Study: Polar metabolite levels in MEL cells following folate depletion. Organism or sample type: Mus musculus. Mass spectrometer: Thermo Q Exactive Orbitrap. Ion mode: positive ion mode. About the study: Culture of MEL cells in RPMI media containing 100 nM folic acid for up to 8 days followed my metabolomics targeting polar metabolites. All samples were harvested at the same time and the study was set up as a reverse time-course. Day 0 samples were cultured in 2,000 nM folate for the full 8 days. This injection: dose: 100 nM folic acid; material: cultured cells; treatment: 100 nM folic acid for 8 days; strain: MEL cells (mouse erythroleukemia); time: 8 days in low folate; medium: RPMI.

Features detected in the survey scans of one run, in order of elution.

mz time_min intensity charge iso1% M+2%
266.160 2.40 7.0e4 - - -
334.295 2.40 6.7e4 - - -
296.045 2.40 6.7e4 - - -
354.284 2.40 6.4e4 - - -
279.076 2.40 6.2e4 - - -
75.100 2.42 1.1e5 - - -
125.082 2.42 8.9e4 - - -
150.112 2.42 7.9e4 - - -
326.378 2.42 6.3e4 - - -
183.099 2.45 6.7e5 - - -
301.118 2.45 2.5e5 - - -
227.175 2.45 2.4e5 - - -
215.125 2.45 1.9e5 - - -
286.117 2.45 1.7e5 - - -
167.081 2.45 1.3e5 - - -
716.521 2.45 1.1e5 - - -
215.978 2.45 1.1e5 - - -
139.050 2.45 9.6e4 - - -
228.123 2.45 8.7e4 - - -
905.591 2.45 7.8e4 - - -
210.160 2.45 6.5e4 - - -
160.076 2.47 3.6e5 - - -
151.073 2.47 3.3e5 - - -
183.092 2.47 1.5e5 - - -
170.109 2.47 1.2e5 - - -
172.072 2.47 8.5e4 - - -
149.013 2.47 8.4e4 - - -
140.107 2.47 7.7e4 - - -
143.040 2.47 7.1e4 - - -
422.384 2.47 6.9e4 - - -
258.170 2.47 6.3e4 - - -
186.058 2.49 2.4e5 - - -
204.069 2.49 1.8e5 - - -
216.123 2.49 7.8e4 - - -
256.227 2.49 6.0e4 - - -
324.165 2.49 5.9e4 - - -
292.175 2.50 8.2e4 - - -
172.097 2.52 5.9e5 - - -
339.264 2.52 2.8e5 - - -
346.310 2.52 1.4e5 - - -
254.115 2.52 1.4e5 - - -
182.092 2.52 9.9e4 - - -
198.112 2.52 9.3e4 - - -
211.180 2.52 8.0e4 - - -
703.544 2.52 7.3e4 - - -
148.025 2.52 6.8e4 - - -
198.052 2.54 5.4e5 - - -
199.086 2.54 1.6e5 - - -
112.095 2.54 8.8e4 - - -
156.138 2.54 8.8e4 - - -
706.571 2.54 8.7e4 - - -
752.517 2.54 8.6e4 - - -
838.627 2.54 8.1e4 - - -
318.300 2.54 7.8e4 - - -
308.185 2.54 6.2e4 - - -
241.203 2.57 3.1e5 - - -
620.436 2.57 1.2e5 - - -
138.091 2.57 1.1e5 - - -
112.087 2.57 9.7e4 - - -
301.139 2.57 7.7e4 - - -
165.113 2.57 7.6e4 - - -
314.268 2.57 6.1e4 - - -
199.049 2.59 7.8e4 - - -
139.073 2.59 6.6e4 - - -
272.170 2.59 6.3e4 - - -
284.331 2.62 9.1e4 - - -
129.102 2.62 6.7e4 - - -
340.268 2.62 6.3e4 - - -
169.076 2.64 3.0e5 - - -
311.148 2.67 1.3e5 - - -
173.078 2.67 7.9e4 - - -
150.112 2.67 7.4e4 - - -
728.557 2.67 6.8e4 - - -
183.168 2.67 6.0e4 - - -
217.191 2.69 1.7e5 - - -
248.222 2.69 9.2e4 - - -
312.165 2.69 8.4e4 - - -
258.170 2.69 8.2e4 - - -
314.147 2.69 7.3e4 - - -
272.294 2.69 7.3e4 - - -
89.060 2.71 1.8e5 - - -
312.326 2.71 1.5e5 1 7 -
145.097 2.71 1.3e5 - - -
110.024 2.71 1.2e5 - - -
790.535 2.71 1.2e5 - - -
131.162 2.71 8.2e4 - - -
206.139 2.74 2.3e5 - - -
100.076 2.74 2.0e5 - - -
223.092 2.74 1.3e5 - - -
358.207 2.74 1.2e5 - - -
269.179 2.74 7.7e4 - - -
778.536 2.74 6.7e4 - - -
180.102 2.74 6.2e4 - - -
309.086 2.74 2.0e5 - - -
296.098 2.76 3.5e5 1 11 -
162.058 2.76 1.6e5 - - -
181.108 2.76 1.4e5 - - -
73.076 2.76 1.2e5 - - -
300.092 2.76 1.1e5 - - -
122.071 2.76 9.2e4 - - -
165.113 2.76 7.8e4 - - -
570.457 2.76 6.6e4 - - -
308.134 2.77 2.0e5 1 6 -
131.081 2.79 4.9e5 - - -
202.107 2.79 2.9e5 - - -
74.060 2.79 1.8e5 - - -
176.139 2.79 1.3e5 - - -
112.076 2.79 7.4e4 - - -
354.285 2.79 6.3e4 - - -
299.100 2.81 2.5e5 - - -
336.165 2.81 1.9e5 - - -
198.112 2.81 8.2e4 - - -
273.097 2.81 6.6e4 - - -
199.049 2.81 6.1e4 - - -
70.065 2.84 1.1e5 - - -
253.191 2.84 6.1e4 - - -
706.571 2.84 6.0e4 - - -
86.060 2.84 5.9e4 - - -
304.299 2.86 6.2e5 1 25 -
244.263 2.86 2.4e5 - - -
228.048 2.86 2.3e5 - - -
355.097 2.86 9.4e4 - - -
155.118 2.86 7.3e4 - - -
275.232 2.86 6.2e4 - - -
217.107 2.89 3.1e5 - - -
220.118 2.89 2.1e5 - - -
152.071 2.89 2.1e5 - - -
348.326 2.89 1.4e5 1 36 -
214.253 2.89 9.6e4 - - -
767.576 2.89 7.7e4 - - -
792.551 2.89 6.3e4 - - -
328.248 2.89 5.7e4 - - -
178.123 2.91 3.6e5 - - -
125.082 2.91 1.4e5 - - -
127.087 2.91 8.9e4 - - -
143.081 2.91 8.6e4 - - -
163.133 2.91 6.2e4 - - -
287.123 2.91 6.1e4 - - -
281.179 2.91 1.1e5 - - -
252.144 2.93 1.9e5 - - -
288.112 2.93 6.0e4 - - -
334.310 2.94 6.3e4 - - -
203.183 2.96 3.0e5 - - -
180.102 2.96 7.9e4 - - -
742.573 2.96 6.5e4 - - -
155.107 2.96 6.1e4 - - -
173.081 2.96 5.7e4 - - -
187.053 2.98 6.6e5 - - -
235.118 2.98 4.5e5 - - -
353.120 2.98 3.7e5 - - -
314.180 2.98 2.7e5 1 22 -
157.097 2.98 2.0e5 - - -
154.097 2.98 1.7e5 - - -
112.087 2.98 1.6e5 - - -
275.106 2.98 1.5e5 - - -
647.458 2.98 1.5e5 1 52 -
286.310 2.98 1.2e5 - - -
126.066 2.98 8.0e4 - - -
342.212 2.98 7.0e4 - - -
272.138 2.98 6.9e4 - - -
250.051 2.98 6.6e4 - - -
254.211 2.98 6.3e4 - - -
297.154 2.98 5.8e4 - - -
275.160 3.01 4.8e5 1 21 -
123.050 3.01 1.9e5 - - -
257.149 3.01 1.8e5 - - -
664.460 3.01 1.4e5 - - -
123.059 3.01 1.4e5 - - -
303.155 3.01 9.6e4 - - -
175.097 3.01 8.6e4 - - -
273.144 3.01 8.1e4 - - -
260.149 3.01 6.9e4 - - -
619.162 3.01 6.7e4 - - -
253.191 3.01 6.5e4 - - -
305.243 3.01 6.4e4 - - -
265.118 3.01 6.0e4 - - -
159.168 3.01 5.9e4 - - -
174.055 3.03 1.8e5 - - -
191.061 3.03 7.4e4 - - -
98.096 3.03 7.1e4 - - -
211.169 3.03 6.1e4 - - -
306.300 3.03 6.1e4 - - -
262.165 3.03 5.9e4 - - -
129.075 3.06 3.2e5 - - -
155.081 3.06 1.7e5 - - -
146.081 3.06 1.5e5 - - -
166.086 3.06 8.0e4 - - -
320.163 3.06 6.9e4 - - -
174.112 3.06 6.4e4 - - -
130.050 3.06 5.7e4 - - -
124.052 3.08 2.1e5 - - -
246.170 3.08 1.3e5 - - -
450.226 3.08 8.0e4 - - -
131.162 3.08 7.4e4 - - -
167.093 3.10 4.6e5 - - -
268.139 3.10 1.4e5 - - -
171.185 3.10 8.8e4 - - -
800.615 3.10 8.2e4 - - -
90.055 3.10 7.6e4 - - -
211.180 3.10 6.9e4 - - -
97.991 3.10 6.9e4 - - -
416.373 3.10 6.1e4 - - -
269.179 3.11 1.5e5 - - -
223.117 3.13 2.9e5 - - -
83.060 3.13 1.9e5 - - -
240.143 3.13 1.3e5 - - -
751.544 3.13 6.6e4 - - -
233.186 3.15 4.3e5 - - -
170.117 3.15 3.3e5 - - -
188.128 3.15 2.5e5 - - -
319.128 3.15 2.4e5 - - -
188.092 3.15 1.9e5 - - -
245.099 3.15 1.9e5 - - -
142.123 3.15 1.2e5 - - -
252.109 3.15 1.1e5 - - -
203.139 3.15 9.3e4 - - -
250.093 3.15 7.2e4 - - -
129.102 3.15 6.5e4 - - -
288.180 3.15 5.7e4 - - -
261.217 3.15 5.7e4 - - -
148.097 3.18 4.8e5 - - -
399.027 3.18 9.0e4 - - -
97.076 3.18 8.4e4 - - -
122.071 3.18 7.2e4 - - -
141.066 3.20 6.9e4 - - -
164.092 3.23 1.1e5 - - -
357.069 3.23 1.0e5 - - -
270.154 3.25 2.7e5 1 4 -
144.065 3.25 1.5e5 - - -
570.457 3.25 8.3e4 - - -
253.128 3.26 1.8e5 - - -
239.175 3.28 1.5e5 - - -
227.081 3.28 8.0e4 - - -
196.154 3.28 6.4e4 - - -
298.185 3.30 1.6e5 - - -
139.018 3.30 1.5e5 - - -
432.387 3.30 1.4e5 - - -
229.118 3.30 1.1e5 - - -
182.077 3.30 8.6e4 - - -
164.067 3.30 7.3e4 - - -
162.076 3.30 7.3e4 - - -
198.112 3.30 7.1e4 - - -
183.168 3.30 6.9e4 - - -
284.170 3.30 6.7e4 - - -
119.081 3.30 6.4e4 - - -
281.295 3.30 1.0e5 - - -
148.043 3.32 2.7e5 - - -
169.083 3.32 1.1e5 - - -
179.060 3.32 8.7e4 - - -
151.073 3.32 8.6e4 - - -
206.048 3.32 8.2e4 - - -
130.050 3.32 7.2e4 - - -
141.051 3.32 6.6e4 - - -
345.108 3.32 6.2e4 - - -
163.098 3.32 5.8e4 - - -
159.168 3.32 5.7e4 - - -
157.028 3.35 1.2e5 - - -
161.050 3.35 1.1e5 - - -
198.055 3.35 9.2e4 - - -
180.044 3.35 9.0e4 - - -
189.179 3.35 6.7e4 - - -
263.139 3.37 7.1e4 - - -
431.384 3.40 4.9e5 - - -
284.233 3.40 1.2e5 - - -
212.149 3.40 8.5e4 - - -
73.076 3.45 1.7e5 - - -
101.071 3.45 1.1e5 - - -
78.956 3.45 6.0e4 - - -
147.076 3.47 2.9e5 - - -
144.927 3.47 1.8e5 - - -
228.268 3.47 6.6e4 - - -
112.087 3.50 4.0e5 - - -
137.082 3.50 3.7e5 - - -
122.071 3.50 3.6e5 - - -
140.082 3.50 3.2e5 - - -
234.077 3.50 3.2e5 - - -
145.097 3.50 2.4e5 - - -
228.232 3.50 2.3e5 - - -
154.097 3.50 2.0e5 - - -
127.087 3.50 1.9e5 - - -
166.097 3.50 1.8e5 - - -
117.066 3.50 1.5e5 - - -
194.102 3.50 1.5e5 - - -
358.201 3.50 1.5e5 - - -
292.175 3.50 1.5e5 - - -
163.098 3.50 1.5e5 - - -
207.124 3.50 1.4e5 - - -
142.620 3.50 1.3e5 - - -
305.171 3.50 1.2e5 - - -
255.137 3.50 1.1e5 - - -
126.066 3.50 1.1e5 - - -
116.071 3.50 1.1e5 - - -
218.102 3.50 9.5e4 - - -
129.102 3.50 9.3e4 - - -
116.126 3.50 9.2e4 - - -
211.169 3.50 8.3e4 - - -
156.077 3.50 7.7e4 - - -
166.107 3.50 7.2e4 - - -
143.040 3.50 6.9e4 - - -
151.012 3.50 6.8e4 - - -
176.092 3.50 6.7e4 - - -
141.066 3.50 6.6e4 - - -
807.572 3.50 6.5e4 - - -
773.586 3.50 6.5e4 - - -
273.145 3.50 6.1e4 - - -
339.180 3.50 6.0e4 - - -
421.319 3.50 5.9e4 - - -
300.091 3.50 5.8e4 - - -
394.134 3.52 9.4e4 - - -
186.196 3.52 8.3e4 - - -
140.070 3.52 6.8e4 - - -
250.051 3.52 6.6e4 - - -
142.086 3.52 6.0e4 - - -
157.072 3.52 5.7e4 - - -
161.092 3.55 4.5e5 - - -
206.150 3.55 5.7e4 - - -
144.982 3.57 6.5e5 - - -
377.145 3.57 5.7e5 - - -
100.039 3.57 4.8e5 - - -
137.046 3.57 3.8e5 - - -
210.079 3.57 1.5e5 - - -
312.176 3.57 1.3e5 - - -
155.107 3.57 1.0e5 - - -
317.113 3.57 9.5e4 - - -
232.154 3.59 7.8e5 - - -
149.013 3.59 1.2e5 - - -
163.133 3.59 7.0e4 - - -
328.161 3.59 6.6e4 - - -
273.045 3.62 1.5e5 - - -
173.038 3.62 8.1e4 - - -
124.076 3.62 6.1e4 - - -
283.103 3.62 1.8e5 - - -
121.040 3.64 7.0e5 - - -
170.075 3.64 2.3e5 - - -
254.160 3.64 2.0e5 - - -
233.157 3.64 1.2e5 - - -
248.237 3.64 9.9e4 - - -
472.112 3.64 5.7e4 - - -
128.953 3.67 3.2e5 - - -
171.078 3.67 1.3e5 - - -
196.077 3.67 1.2e5 - - -
156.138 3.67 7.3e4 - - -
200.128 3.67 6.3e4 - - -
378.149 3.67 1.1e5 - - -
229.154 3.69 4.2e5 1 14 -
112.087 3.69 2.0e5 - - -
134.060 3.69 1.0e5 - - -
117.066 3.69 7.6e4 - - -
112.076 3.69 6.9e4 - - -
187.108 3.72 1.2e5 - - -
570.457 3.72 7.6e4 - - -
159.168 3.72 6.0e4 - - -
167.081 3.74 1.4e5 - - -
231.097 3.74 8.7e4 - - -
312.130 3.74 8.0e4 - - -
190.126 3.74 7.8e4 - - -
241.093 3.76 1.8e5 - - -
150.055 3.79 5.1e5 - - -
124.039 3.79 1.4e5 - - -
226.128 3.79 1.0e5 - - -
130.059 3.81 1.2e5 - - -
209.102 3.84 3.1e5 - - -
229.199 3.84 1.7e5 - - -
304.259 3.84 1.3e5 - - -
203.183 3.84 7.2e4 - - -
257.152 3.84 5.7e4 - - -
129.102 3.86 6.1e4 - - -
702.539 3.86 6.0e4 - - -
137.082 3.89 2.1e5 - - -
157.072 3.89 1.9e5 - - -
313.123 3.89 1.4e5 - - -
282.165 3.89 1.3e5 - - -
217.119 3.89 8.6e4 - - -
192.087 3.89 8.2e4 - - -
219.097 3.89 6.2e4 - - -
238.093 3.91 1.9e5 - - -
236.113 3.91 1.1e5 - - -
355.116 3.91 8.0e4 - - -
119.085 3.91 6.5e4 - - -
200.128 3.91 6.3e4 - - -
183.168 3.94 8.4e4 - - -
156.102 3.94 6.5e4 - - -
319.197 3.98 1.7e5 1 6 -
262.201 3.98 9.3e4 - - -
814.632 3.98 6.1e4 - - -
140.082 4.01 3.2e5 - - -
73.076 4.01 1.8e5 - - -
179.093 4.01 1.7e5 - - -
274.139 4.01 1.2e5 - - -
156.077 4.01 9.9e4 - - -
277.139 4.01 9.8e4 - - -
167.093 4.01 7.5e4 - - -
156.138 4.01 7.3e4 - - -
114.055 4.01 6.6e4 - - -
195.088 4.01 6.2e4 - - -
229.097 4.06 4.1e5 - - -
141.066 4.06 1.3e5 - - -
157.170 4.08 1.9e5 - - -
190.126 4.08 5.9e4 - - -
248.160 4.11 3.8e5 - - -
